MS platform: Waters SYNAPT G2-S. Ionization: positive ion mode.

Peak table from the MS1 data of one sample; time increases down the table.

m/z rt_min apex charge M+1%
912.231 16.33 5.1e2 - -
551.620 16.39 4.7e2 - -
1054.285 16.39 8.2e2 - -
391.046 16.39 3.8e2 - -
459.464 16.39 3.8e2 - -
334.328 16.42 4.9e2 - -
349.106 16.50 6.4e2 - -
687.177 16.50 4.4e2 - -
349.103 16.51 5.3e2 - -
281.042 16.51 4.2e2 - -
613.176 16.53 3.7e2 - -
986.250 16.54 7.9e2 1 48
613.166 16.57 5.9e2 - -
762.197 16.57 5.3e2 - -
448.036 16.57 5.0e2 - -
71.048 16.57 5.3e2 - -
873.257 16.57 3.9e2 - -
688.186 16.57 3.8e2 - -
340.040 16.58 3.8e2 - -
1026.279 16.59 5.8e2 - -
761.210 16.59 7.2e2 - -
281.045 16.61 4.8e2 - -
284.328 16.61 4.3e2 - -
297.142 16.61 3.8e2 - -
355.062 16.67 5.8e2 - -
1171.307 16.69 9.0e2 - -
429.079 16.72 4.4e2 - -
442.050 16.74 3.8e2 - -
687.192 16.75 8.9e2 - -
835.227 16.75 6.5e2 - -
1060.276 16.76 8.6e2 - -
262.056 16.76 3.7e2 - -
1061.263 16.78 5.3e2 - -
874.244 16.78 4.3e2 - -
910.235 16.78 7.3e2 - -
92.999 16.78 5.0e2 - -
1025.266 16.78 4.2e2 - -
1174.321 16.78 3.9e2 - -
1100.303 16.79 6.9e2 - -
688.184 16.79 6.6e2 - -
875.246 16.81 5.2e2 - -
762.202 16.81 6.9e2 - -
949.269 16.81 5.5e2 - -
337.089 16.81 4.8e2 - -
554.047 16.81 4.4e2 - -
338.043 16.82 4.7e2 - -
603.052 16.82 3.8e2 - -
949.261 16.83 6.9e2 - -
515.526 16.84 4.9e2 1 28
1134.288 16.84 8.4e2 - -
947.272 16.84 6.3e2 - -
1061.280 16.84 4.2e2 - -
607.046 16.86 6.0e2 - -
1101.293 16.86 4.0e2 1 56
104.998 16.86 3.8e2 - -
688.191 16.89 3.9e2 - -
1023.273 16.98 5.0e2 - -
1134.278 17.00 6.2e2 - -
242.279 17.00 3.6e2 - -
983.261 17.01 7.4e2 - -
337.084 17.03 3.7e2 - -
362.362 17.04 3.6e2 - -
607.045 17.04 7.1e2 - -
262.057 17.04 4.3e2 - -
761.190 17.04 4.0e2 - -
835.224 17.06 7.4e2 - -
1173.325 17.08 8.5e2 - -
230.101 17.10 7.4e2 1 20
715.042 17.10 4.8e2 - -
450.037 17.14 4.8e2 - -
950.255 17.16 5.0e2 - -
1196.058 17.16 4.8e2 - -
1022.273 17.18 4.6e2 - -
537.153 17.19 8.2e2 - -
284.325 17.19 7.2e2 - -
1023.287 17.20 8.2e2 1 74
909.246 17.21 8.4e2 - -
515.526 17.21 7.2e2 - -
538.145 17.21 4.9e2 - -
607.049 17.21 4.7e2 - -
1175.316 17.21 5.6e2 1 38
349.107 17.21 4.7e2 - -
660.050 17.21 3.8e2 - -
910.236 17.22 6.2e2 - -
763.204 17.22 3.9e2 - -
799.226 17.22 3.8e2 - -
715.048 17.25 4.3e2 - -
1098.307 17.25 5.7e2 - -
391.043 17.26 6.0e2 - -
552.049 17.26 4.1e2 - -
983.272 17.26 3.6e2 - -
605.050 17.26 7.1e2 - -
1025.274 17.26 4.8e2 - -
1058.285 17.26 4.4e2 - -
711.049 17.27 4.0e2 - -
554.042 17.27 4.0e2 - -
688.174 17.29 4.3e2 - -
1096.307 17.29 8.8e2 - -
1172.291 17.30 4.3e2 - -
710.193 17.33 4.4e2 1 54
